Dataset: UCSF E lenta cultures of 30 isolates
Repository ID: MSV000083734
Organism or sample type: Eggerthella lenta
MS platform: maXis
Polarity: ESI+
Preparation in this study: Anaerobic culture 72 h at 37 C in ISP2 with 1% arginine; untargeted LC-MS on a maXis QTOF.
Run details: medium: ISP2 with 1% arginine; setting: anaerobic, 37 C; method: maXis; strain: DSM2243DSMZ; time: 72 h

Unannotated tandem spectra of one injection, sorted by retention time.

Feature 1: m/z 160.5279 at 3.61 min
159.0246(23) 158.9266(4) 158.0258(100) 151.0255(5) 150.0358(5) 149.0483(4) 149.0203(33) 148.9933(6) 140.0136(10) 138.8606(4) 133.0126(8) 130.9837(11) 128.0478(4) 123.9818(4) 114.9510(30) 77.0231(5) 76.0247(5) 75.0264(44)

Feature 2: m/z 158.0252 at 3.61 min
158.0263(100) 150.9720(23) 150.0159(18) 149.0222(16) 142.0031(9) 141.0903(11) 141.0020(14) 139.1195(13) 133.0179(13) 132.9598(23) 128.0652(10) 121.0113(13) 119.0662(14) 115.9583(19) 114.9530(32) 102.0957(10) 81.0365(18) 75.0253(41)

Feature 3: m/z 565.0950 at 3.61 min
502.0806(17) 501.0801(44) 343.0390(11) 327.0299(8) 326.0309(20) 325.0284(100) 315.0450(40) 299.0132(12) 298.0322(10) 297.0319(53) 281.0083(11) 279.0230(41) 262.9917(17) 206.9809(8) 188.9715(12) 148.9940(8) 130.9842(30) 114.9526(16)

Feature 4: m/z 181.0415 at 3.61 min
170.0320(4) 168.0316(7) 167.0592(4) 167.0301(45) 160.0078(3) 159.0257(7) 158.0252(100) 151.0236(8) 150.9758(5) 150.0180(5) 149.0215(21) 141.0144(4) 140.0153(13) 133.0158(4) 132.9644(4) 130.9838(14) 114.9532(12) 75.0259(22)

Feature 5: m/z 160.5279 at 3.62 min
159.0249(5) 158.0257(100) 152.9717(5) 152.0397(4) 151.0258(12) 149.0452(5) 149.0210(29) 144.9074(4) 140.9975(7) 140.0118(4) 136.0126(4) 133.0191(7) 132.9631(12) 130.9839(10) 120.0847(5) 120.0572(4) 114.9522(29) 75.0253(26)

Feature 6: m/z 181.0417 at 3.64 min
168.0260(3) 167.0305(44) 162.0913(4) 159.0162(3) 158.0255(100) 156.1377(3) 153.1380(2) 151.0222(4) 149.0438(7) 149.0190(15) 140.0149(7) 133.0141(3) 132.9611(5) 130.9845(4) 114.9524(12) 93.0369(3) 76.0266(3) 75.0255(22)

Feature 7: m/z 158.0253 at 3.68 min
158.0251(100) 151.0221(13) 149.0201(23) 148.9929(19) 148.0354(8) 146.9662(13) 140.0035(12) 139.0749(13) 133.9612(7) 133.0127(9) 130.9816(15) 126.0383(15) 112.9643(11) 111.0788(14) 108.0210(14) 83.0444(13) 75.0426(10) 75.0264(19)

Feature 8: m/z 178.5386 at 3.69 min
169.0354(12) 167.0285(45) 164.0358(14) 158.0280(100) 152.1105(19) 149.0207(24) 141.0035(14) 138.0286(16) 134.9783(18) 133.0146(31) 132.9620(43) 122.9917(12) 121.0254(10) 115.0510(12) 114.9525(31) 105.0019(12) 97.0734(11) 75.0275(11)

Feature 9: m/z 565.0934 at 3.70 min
563.3718(43) 502.0789(19) 501.0732(31) 427.0591(12) 345.0331(10) 343.0348(12) 327.0340(11) 326.0274(18) 325.0284(100) 315.0425(37) 298.0323(12) 297.0307(32) 281.0119(11) 280.0245(14) 279.0220(38) 262.9924(15) 224.9905(12) 130.9831(42)

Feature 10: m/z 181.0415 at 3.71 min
170.0335(4) 168.0301(7) 167.0306(55) 159.9702(5) 159.0234(18) 158.0247(100) 156.1395(5) 151.0267(4) 150.0480(4) 149.0205(22) 148.9934(4) 141.9548(4) 140.0130(14) 137.1332(4) 132.9633(5) 130.9838(7) 114.9518(13) 75.0258(18)

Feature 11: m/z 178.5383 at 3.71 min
175.9168(6) 167.0291(41) 159.0133(5) 158.0239(30) 151.1115(6) 151.0282(9) 150.0269(37) 149.0225(100) 141.9962(5) 132.9633(6) 131.9711(6) 130.9838(8) 122.0314(6) 121.0323(17) 114.9517(14) 111.9879(5) 110.9709(5) 75.0256(23)

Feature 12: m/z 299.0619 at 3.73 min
299.0587(9) 287.0119(17) 286.0109(29) 285.0108(100) 283.0289(5) 278.9766(10) 269.9829(7) 268.9777(45) 267.9972(14) 267.0005(60) 265.0154(5) 250.9672(30) 240.9462(11) 222.9376(11) 206.9950(12) 196.9769(8) 192.9815(13) 178.9638(19)

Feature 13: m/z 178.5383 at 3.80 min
176.9376(17) 169.0377(28) 167.0500(19) 167.0299(42) 160.0938(17) 158.0244(45) 151.0229(28) 149.0243(100) 141.9937(19) 140.0821(20) 137.0699(19) 133.0131(24) 126.0390(18) 121.0297(39) 114.9513(74) 97.9887(17) 91.0586(20) 75.0263(46)

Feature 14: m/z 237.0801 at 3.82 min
237.0774(100) 227.0216(26) 226.0413(25) 225.0439(47) 223.0419(15) 221.0542(14) 212.0308(20) 211.0296(69) 209.0156(49) 207.0321(18) 194.9892(11) 194.0163(14) 193.0173(86) 191.0010(46) 176.9865(10) 151.0247(18) 149.0425(10) 133.0151(28)

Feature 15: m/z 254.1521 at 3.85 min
254.1493(100) 243.1074(11) 237.1882(10) 237.0956(13) 233.9160(15) 223.9892(10) 221.0379(10) 217.1608(11) 195.1041(19) 190.9526(10) 167.0891(11) 167.0314(11) 160.0595(9) 150.9775(10) 137.0937(18) 135.1164(10) 123.0407(16) 99.0430(12)

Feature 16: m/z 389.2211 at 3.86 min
389.2219(100) 361.0240(5) 359.0273(11) 347.0099(4) 266.0219(5) 240.1861(5) 226.0465(5) 225.0449(21) 224.0671(5) 223.0644(25) 210.0096(4) 207.0335(8) 169.1643(4) 167.0617(5) 160.0279(4) 149.0452(6) 138.0712(4) 121.0280(4)

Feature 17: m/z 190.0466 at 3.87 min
180.0387(38) 176.0822(31) 173.0148(33) 169.0272(34) 168.0244(75) 166.0036(50) 162.9494(31) 159.0157(51) 151.0055(34) 150.0124(31) 149.0459(82) 145.0195(34) 142.0009(31) 140.9997(32) 132.9637(69) 126.0441(37) 114.9514(100) 107.0709(36)

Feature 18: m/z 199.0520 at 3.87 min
192.9309(13) 190.9523(67) 190.0461(14) 188.9705(100) 188.9299(10) 176.9341(7) 174.9188(20) 172.9413(16) 168.0215(72) 159.0181(22) 150.9742(14) 150.0101(17) 141.0047(15) 132.9619(13) 131.9990(20) 123.0812(7) 114.9529(52) 91.0566(19)

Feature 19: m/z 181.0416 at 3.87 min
176.0337(25) 174.9208(12) 169.0174(30) 168.0212(65) 167.0315(51) 161.0107(9) 160.0156(11) 159.0151(60) 158.0254(100) 150.0099(22) 149.0190(22) 141.0039(10) 140.0118(20) 132.9877(11) 132.9638(18) 131.9996(21) 114.9523(25) 91.0570(20)

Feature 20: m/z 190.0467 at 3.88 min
179.0376(28) 176.0393(19) 174.9518(18) 171.9553(17) 171.0164(20) 169.0335(20) 168.0188(64) 167.0316(20) 159.0163(32) 150.0084(22) 147.9991(19) 141.0044(100) 132.9658(33) 118.9991(17) 118.9629(18) 114.9533(29) 91.0580(39) 75.0415(17)

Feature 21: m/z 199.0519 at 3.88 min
199.0497(27) 192.9328(26) 191.9496(17) 190.9513(57) 188.9703(100) 177.0963(12) 176.0372(12) 174.9227(12) 172.9404(19) 168.0214(80) 167.0277(12) 159.0153(81) 158.8223(13) 156.1385(13) 149.0218(10) 140.0100(13) 123.0856(13) 114.9520(34)

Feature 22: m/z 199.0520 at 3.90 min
199.0532(20) 190.9467(53) 188.9712(100) 185.8027(24) 176.2194(20) 172.9416(21) 168.0174(53) 167.0934(30) 167.0300(26) 164.0629(20) 159.0126(33) 158.0276(19) 157.0971(21) 155.0208(20) 150.0112(69) 123.0961(20) 95.0870(20) 86.0952(20)

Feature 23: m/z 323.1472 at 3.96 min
323.1472(100) 321.2429(4) 321.1658(6) 315.0439(18) 297.0433(11) 279.0213(5) 263.9941(4) 251.1229(4) 246.9679(4) 224.9991(4) 206.9831(4) 189.0424(5) 148.9919(6) 139.0041(4) 132.9630(5) 130.9819(11) 114.9515(10) 81.0669(4)

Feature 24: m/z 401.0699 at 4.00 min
401.0737(100) 399.1927(15) 329.0529(8) 272.0381(9) 223.0148(7) 203.8003(7) 195.9757(7) 183.0659(8) 171.0368(9) 165.0462(7) 161.1322(7) 151.0807(10) 141.1284(8) 140.9234(9) 120.0822(9) 117.0569(7) 97.0645(9) 87.0769(7)

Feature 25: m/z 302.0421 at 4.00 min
287.0105(33) 285.0100(100) 283.0353(12) 280.9389(11) 278.9799(10) 269.9800(14) 268.9770(87) 266.9985(38) 250.9683(24) 223.0666(11) 222.9374(31) 196.9783(17) 193.9803(10) 192.9793(10) 187.0370(10) 178.9629(32) 113.0595(42) 97.0653(13)

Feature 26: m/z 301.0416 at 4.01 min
287.0048(14) 286.0093(17) 285.0113(100) 281.0516(13) 278.9763(9) 269.9884(9) 268.9807(52) 268.0100(16) 266.9983(42) 252.9666(9) 251.9667(9) 250.9647(40) 240.9517(8) 224.9301(8) 207.0325(11) 206.9980(15) 192.9821(10) 113.0591(43)

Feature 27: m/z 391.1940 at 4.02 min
391.1949(100) 389.2211(6) 375.1978(3) 374.1901(10) 360.1759(5) 359.1685(27) 335.1371(3) 318.1243(2) 303.1066(4) 224.0641(2) 223.0678(3) 211.0791(6) 207.0351(2) 195.0456(3) 167.0537(2) 164.0818(2) 155.0191(2) 147.0803(2)

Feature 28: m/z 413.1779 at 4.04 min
413.1761(100) 411.2181(8) 411.1005(15) 364.2311(9) 317.1211(6) 317.0428(6) 288.1529(8) 269.0502(7) 253.1126(8) 242.0941(6) 231.1152(6) 223.0663(7) 211.0904(7) 151.0343(8) 137.0965(9) 123.0807(6) 121.0361(9) 95.0866(7)

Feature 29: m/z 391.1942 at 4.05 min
391.1955(100) 389.2144(2) 375.1942(2) 374.1924(15) 360.1671(4) 359.1699(16) 318.1253(2) 303.1042(4) 225.0433(2) 223.0650(4) 213.0709(3) 211.0789(5) 195.0464(3) 192.9963(2) 179.0522(3) 167.0520(4) 151.0222(2) 137.0575(3)

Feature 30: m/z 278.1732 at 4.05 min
278.1758(100) 251.0425(7) 225.1306(8) 225.0409(7) 215.0760(6) 203.0869(5) 197.0785(8) 195.9306(6) 167.0525(8) 163.0791(9) 159.0817(6) 155.0684(7) 148.9938(8) 137.0469(8) 136.0470(7) 133.0125(5) 109.0334(7) 86.9730(5)

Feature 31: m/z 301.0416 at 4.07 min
301.0405(10) 287.0044(14) 286.0069(23) 285.0111(100) 283.0263(12) 278.9740(9) 273.1109(7) 268.9794(43) 266.9987(66) 250.9681(44) 243.0171(9) 240.9488(8) 223.9322(7) 222.9345(16) 208.9959(8) 196.9739(7) 192.9812(10) 178.9636(25)

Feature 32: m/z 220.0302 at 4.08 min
209.9469(4) 209.0129(53) 207.0326(81) 196.9724(4) 191.0023(100) 189.0238(8) 180.9794(4) 178.9618(4) 176.9869(7) 175.9809(6) 170.0005(3) 164.9849(14) 163.0242(3) 162.9700(8) 160.9536(3) 137.0097(3) 133.0126(10) 118.9988(3)

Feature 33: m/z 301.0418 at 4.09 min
295.1296(6) 287.0050(10) 286.0112(17) 285.0110(100) 283.0351(10) 273.0451(6) 268.9817(28) 267.9976(8) 267.0008(33) 251.9713(9) 250.9703(30) 223.0430(7) 222.9384(11) 214.9884(6) 178.9640(12) 142.0477(6) 139.0062(10) 101.9536(7)

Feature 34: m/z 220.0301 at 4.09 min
209.0121(57) 207.0329(65) 199.0190(3) 196.9768(8) 191.0325(3) 191.0013(100) 188.9850(5) 180.9807(3) 178.9633(6) 177.9575(4) 175.9798(3) 164.9852(8) 162.9706(8) 160.9559(6) 159.0171(2) 151.0233(9) 133.0139(13) 75.0269(3)

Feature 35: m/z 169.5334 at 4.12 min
168.0248(20) 167.0336(69) 167.0081(19) 160.0173(25) 158.0270(100) 157.0062(20) 146.9890(19) 132.9597(18) 131.0011(17) 123.0821(80) 123.0281(18) 118.0136(20) 113.0957(20) 97.9945(17) 95.0500(17) 93.0370(18) 84.9563(28) 81.0687(27)

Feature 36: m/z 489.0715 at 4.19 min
489.0705(100) 422.5172(2) 417.0403(1) 347.8615(2) 333.0245(2) 281.1948(1) 279.0208(2) 267.1614(2) 253.0305(4) 227.0598(2) 210.9962(2) 191.0005(1) 169.0818(2) 157.0134(2) 132.9779(2) 129.0890(1) 120.0811(2) 113.0606(3)

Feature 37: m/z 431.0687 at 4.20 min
417.0332(16) 416.0399(25) 415.0364(70) 346.9721(10) 345.9780(13) 344.9774(100) 342.9941(5) 329.9655(6) 328.9676(14) 327.9646(4) 326.9662(35) 314.9291(8) 296.9193(14) 252.9491(6) 196.0198(4) 173.0610(5) 92.0572(4) 91.0579(16)

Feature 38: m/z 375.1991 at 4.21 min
375.1997(100) 360.1988(2) 359.1974(4) 358.1974(19) 357.0630(2) 356.0677(3) 355.0727(8) 344.1750(5) 343.1772(16) 302.1336(2) 285.0108(2) 259.0810(2) 211.0781(4) 194.0786(2) 179.0534(6) 162.1031(2) 151.0216(2) 139.0208(4)

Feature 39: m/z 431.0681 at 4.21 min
418.0231(9) 417.0341(23) 416.9558(8) 416.0409(36) 415.0378(51) 372.0876(6) 346.9764(35) 345.9751(30) 344.9770(100) 328.9637(14) 327.9688(21) 326.9690(65) 314.9263(9) 296.9219(10) 226.0531(7) 147.0638(8) 144.0606(6) 91.0552(16)

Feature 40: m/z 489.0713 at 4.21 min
489.0737(100) 486.1222(4) 458.1495(2) 431.1806(3) 418.0432(4) 355.4172(3) 353.6954(3) 281.0042(3) 269.1215(2) 265.0390(2) 254.0126(2) 251.0772(4) 216.0209(2) 172.0887(2) 139.0027(2) 127.0099(2) 98.9755(2) 84.0802(2)

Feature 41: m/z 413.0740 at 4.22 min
413.0737(100) 411.3340(4) 411.1068(1) 355.0708(2) 329.1482(1) 313.1393(1) 253.0200(1) 244.1303(1) 179.0031(1) 175.1154(1) 158.0909(1) 156.0925(1) 129.0959(1) 126.0554(1) 119.0871(2) 117.9402(1) 110.0718(1) 98.9747(1)

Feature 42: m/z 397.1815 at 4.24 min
397.1834(100) 395.1998(1)

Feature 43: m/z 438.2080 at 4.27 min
415.1886(11) 399.1889(5) 398.1895(9) 397.1838(100) 325.0782(3) 323.1992(4) 264.9749(5) 263.0570(5) 209.0708(3) 193.0064(3) 189.1612(4) 181.0801(3) 157.0175(5) 123.0759(3) 122.0342(4) 104.0617(3) 99.0441(5) 84.0230(3)

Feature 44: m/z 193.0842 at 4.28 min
177.0900(66) 176.0712(73) 175.1110(61) 164.0734(100) 159.9787(84) 157.1127(73) 156.0815(73) 151.1467(57) 145.0503(91) 139.0045(57) 135.0423(73) 133.9671(59) 123.0439(68) 123.0091(91) 120.0833(55) 105.0706(82) 99.0435(89) 98.0586(75)

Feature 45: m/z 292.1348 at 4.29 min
275.1256(56) 255.0385(59) 242.9959(56) 236.1645(59) 220.0628(90) 195.1196(59) 188.0986(78) 180.0771(69) 179.1115(60) 156.0817(62) 144.0417(59) 143.0714(100) 131.0522(54) 112.0831(57) 100.0480(59) 91.0541(90) 84.9600(56) 79.0536(53)

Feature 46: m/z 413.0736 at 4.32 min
413.0729(100) 411.1710(2) 411.1058(2) 399.0851(1) 337.1595(1) 299.1942(1) 226.0249(1) 223.0902(1) 195.1065(1) 189.0450(1) 175.0276(2) 169.0990(1) 163.1472(1) 154.1248(1) 137.0561(1) 135.0804(1) 129.1055(1) 119.0843(2)

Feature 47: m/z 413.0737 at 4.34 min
413.0746(100) 411.0937(2) 296.1526(1) 295.1306(1) 282.1411(2) 267.1282(1) 255.1189(2) 193.1045(1) 176.9852(1) 161.1017(1) 159.0902(2) 139.0072(2) 134.0169(1) 123.0423(2) 121.0626(1) 119.0845(2) 114.0640(1) 83.0089(1)

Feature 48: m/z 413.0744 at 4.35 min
413.0764(100) 411.0882(21) 375.1954(8) 349.2781(7) 325.0920(10) 320.0273(7) 232.9710(8) 226.0185(8) 181.0959(8) 171.0324(13) 167.1080(7) 139.0063(13) 127.1102(10) 126.9701(9) 123.0391(15) 119.0885(34) 115.0077(13) 85.0660(8)

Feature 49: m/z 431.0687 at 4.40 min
427.8520(9) 417.0117(14) 416.0357(24) 415.0342(71) 381.2170(9) 346.9733(41) 345.9757(22) 344.9780(100) 327.9636(39) 326.9684(51) 314.1388(12) 296.9246(12) 241.1103(10) 209.1479(11) 186.1092(13) 152.0430(16) 125.0950(9) 91.0562(19)

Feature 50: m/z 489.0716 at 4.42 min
489.0690(100) 487.1032(9) 486.1630(9) 486.1211(11) 470.9443(9) 396.7549(7) 344.1639(8) 315.1519(9) 299.9178(10) 263.0806(6) 251.0824(7) 226.2279(7) 220.0785(8) 139.0055(7) 130.9852(10) 126.9865(7) 123.0797(13) 101.0607(9)

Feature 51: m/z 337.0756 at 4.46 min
337.0756(100) 300.0642(7) 299.0621(27) 297.0836(6) 283.0327(7) 282.0507(5) 281.0520(17) 267.0014(6) 265.0222(7) 248.9883(6) 225.0445(7) 223.0638(4) 209.0118(4) 207.0333(5) 196.0329(4) 191.0014(6) 187.0277(4) 186.0311(5)

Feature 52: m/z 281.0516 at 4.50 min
281.0522(100) 268.9966(6) 267.9990(11) 267.0001(53) 266.0208(10) 265.0201(50) 250.9868(6) 249.9890(10) 248.9892(58) 225.0422(12) 223.0272(8) 209.0119(12) 207.0323(18) 205.0175(17) 203.0018(8) 192.9805(6) 191.0014(28) 179.0004(11)

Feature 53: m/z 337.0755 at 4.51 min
337.0761(100) 301.0604(3) 300.0636(5) 299.0620(20) 297.0814(3) 283.0313(3) 282.0532(2) 281.0523(10) 265.0208(3) 248.9905(4) 227.0413(2) 225.0451(4) 223.0638(4) 207.0322(3) 196.0339(2) 191.0021(3) 188.9705(2) 187.0286(3)

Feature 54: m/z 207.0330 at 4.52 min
207.0324(100) 196.9758(3) 194.0133(4) 192.9971(7) 192.0015(23) 191.0011(96) 189.0214(7) 186.0287(3) 180.9798(5) 178.9624(7) 177.9590(3) 176.9864(5) 164.9841(6) 162.9675(6) 151.0249(4) 133.0126(10) 118.9977(5) 115.0012(4)

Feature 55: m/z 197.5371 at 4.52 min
196.0307(10) 195.0342(56) 190.9487(4) 188.9713(12) 187.0259(18) 186.0297(100) 177.0251(13) 172.9396(3) 170.9595(3) 151.0259(5) 149.0446(9) 148.9950(7) 133.0120(7) 132.9632(10) 130.9839(18) 114.9510(15) 76.0264(4) 75.0262(30)

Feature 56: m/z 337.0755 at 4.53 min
337.0757(100) 335.0671(2) 300.0648(4) 299.0622(12) 297.0828(2) 281.0526(5) 265.0190(2) 225.0439(3) 223.0626(3) 209.0117(2) 207.0326(3) 206.9843(2) 196.0327(2) 195.0352(3) 190.9991(2) 188.9704(3) 187.0301(3) 186.0303(4)

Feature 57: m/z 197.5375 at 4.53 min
196.0325(14) 195.0340(80) 188.9710(14) 187.0254(10) 186.0298(100) 178.0275(3) 177.0238(10) 167.0548(3) 151.0250(6) 149.0435(10) 148.9937(15) 133.0126(10) 132.9586(4) 131.9863(4) 130.9833(12) 114.9516(14) 93.0367(5) 75.0257(35)

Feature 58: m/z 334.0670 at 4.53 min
334.0670(11) 299.0629(31) 281.0503(25) 226.0449(12) 225.0435(73) 224.9913(11) 224.0647(22) 223.0640(100) 209.0159(12) 208.0335(17) 207.0336(57) 206.9809(13) 195.0355(32) 191.0007(22) 188.9695(17) 186.0300(52) 177.0240(10) 75.0261(13)

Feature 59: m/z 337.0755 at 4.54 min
337.0760(100) 335.2192(2) 300.0645(2) 299.0620(10) 297.0829(2) 281.0505(4) 267.0001(1) 248.9889(2) 227.0454(2) 226.0585(1) 225.0587(2) 225.0465(2) 223.0649(3) 197.0305(1) 195.0343(2) 190.9995(1) 187.0281(2) 186.0295(2)

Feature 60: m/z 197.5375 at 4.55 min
196.0315(16) 195.0338(62) 189.9738(5) 188.9698(19) 187.0274(11) 186.0294(100) 177.0236(16) 167.0040(4) 151.0234(7) 150.9809(5) 149.0449(6) 148.9946(7) 134.0153(5) 133.0148(9) 132.9629(11) 130.9837(12) 114.9512(15) 75.0253(25)

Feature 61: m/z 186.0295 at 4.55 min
186.0303(100) 179.9681(7) 177.0256(15) 169.0354(16) 160.9875(7) 158.0222(6) 151.0228(8) 150.9745(16) 150.0456(11) 148.8559(6) 133.0175(7) 131.9839(11) 130.9822(25) 124.0857(7) 114.9540(20) 114.8976(6) 114.0302(7) 75.0266(14)

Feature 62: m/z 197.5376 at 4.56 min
196.0333(18) 195.0341(80) 188.9714(5) 188.0192(2) 187.0288(16) 186.0296(100) 177.0245(16) 169.0308(3) 148.9955(3) 133.0127(3) 132.9652(3) 130.9837(8) 114.9529(7) 75.0258(14)

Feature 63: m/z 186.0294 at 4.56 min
186.0280(100) 178.9624(5) 178.0443(5) 177.0195(17) 167.0020(6) 162.0987(5) 149.0432(5) 148.9975(8) 134.0533(6) 130.9845(11) 128.0808(5) 128.0643(5) 126.9849(6) 114.9520(10) 113.0578(5) 84.9612(6) 76.0285(6) 75.0268(16)

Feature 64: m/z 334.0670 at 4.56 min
299.0613(24) 281.0518(12) 227.0361(9) 225.0426(61) 224.0639(15) 223.0641(100) 209.0116(14) 208.0318(8) 207.0341(37) 206.9838(8) 195.0365(18) 191.0004(18) 188.9732(10) 187.0302(8) 186.0294(30) 133.0133(8) 114.9510(9) 75.0261(14)

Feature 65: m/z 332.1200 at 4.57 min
299.0610(18) 297.0780(9) 283.0301(8) 281.0524(14) 227.0382(7) 227.0204(7) 226.0468(8) 225.0437(71) 224.0654(24) 223.0649(100) 209.0141(10) 208.0346(10) 207.0333(59) 195.0341(19) 191.0011(47) 188.9722(11) 186.0310(28) 114.9520(8)

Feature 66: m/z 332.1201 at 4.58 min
299.0643(30) 283.0327(7) 281.0523(12) 265.0188(13) 227.0389(7) 226.0419(9) 225.0443(69) 224.0659(14) 223.0635(100) 209.0150(14) 208.0308(11) 207.0326(69) 206.9813(7) 195.0348(23) 191.0035(27) 188.9707(23) 186.0309(35) 130.9830(8)

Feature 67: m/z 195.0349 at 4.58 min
195.0352(100) 188.9701(20) 186.0293(75) 177.0461(6) 177.0267(10) 169.1296(5) 151.0240(7) 150.9704(9) 148.9948(16) 139.0759(6) 135.0468(13) 134.0321(5) 133.0111(14) 132.9691(5) 130.9834(26) 114.9542(22) 107.0523(6) 75.0258(19)

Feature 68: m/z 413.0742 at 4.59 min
413.0735(100) 411.2057(2) 411.0930(1) 399.4689(2) 371.0484(2) 370.9989(2) 370.0110(2) 369.0093(3) 353.0381(2) 322.9744(1) 237.9548(2) 197.0785(2) 192.9975(2) 188.9720(2) 130.9886(2) 123.0827(2) 123.0402(2) 108.0903(1)

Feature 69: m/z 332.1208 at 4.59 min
299.0654(27) 297.0845(10) 281.0489(11) 265.0207(13) 227.0368(10) 226.0433(16) 225.0428(100) 224.0662(17) 223.0650(73) 223.0362(11) 209.0111(21) 207.0328(49) 206.9856(18) 195.0338(14) 191.0014(32) 188.9698(21) 187.0291(8) 186.0305(22)

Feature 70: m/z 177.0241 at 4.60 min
160.0788(37) 153.0439(34) 151.0397(24) 150.9988(26) 150.0249(56) 146.0408(45) 133.0179(61) 132.9620(27) 130.9832(44) 121.0312(38) 119.0822(41) 116.0648(27) 115.0814(31) 114.9536(100) 106.0701(37) 93.0333(33) 81.0678(40) 75.0262(49)

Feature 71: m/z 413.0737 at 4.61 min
413.0745(100) 411.1982(3) 411.0944(4) 371.0445(5) 369.0183(6) 267.0048(3) 224.0607(3) 223.0098(3) 213.1298(3) 206.9968(2) 188.9710(2) 171.1096(3) 169.0405(3) 111.0476(2) 109.1026(3) 99.9833(3) 97.1036(3) 91.0554(3)

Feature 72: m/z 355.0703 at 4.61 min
355.0710(86) 353.2145(16) 353.1548(14) 324.9872(16) 299.0663(45) 287.0030(16) 286.0150(18) 285.0080(100) 283.0134(14) 276.1469(16) 268.9851(24) 266.9965(55) 265.0224(17) 248.9890(32) 211.0946(23) 210.9913(14) 191.0037(20) 138.0647(14)

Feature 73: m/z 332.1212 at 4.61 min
300.0644(13) 299.0620(20) 283.0313(9) 281.0514(12) 248.9413(8) 227.0416(9) 226.0430(15) 225.0430(83) 224.0652(18) 223.0658(100) 223.0335(9) 210.0134(8) 209.0122(9) 208.0354(11) 207.0316(49) 195.0340(15) 190.9999(23) 186.0318(20)

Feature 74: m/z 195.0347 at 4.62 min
195.0356(54) 189.8152(4) 187.0300(3) 186.2198(3) 186.0301(100) 177.0212(12) 167.0511(2) 151.0252(7) 150.9664(2) 149.0433(2) 148.9965(3) 139.0758(4) 135.0430(7) 133.0141(7) 132.9611(3) 130.9861(6) 114.9502(3) 75.0249(3)
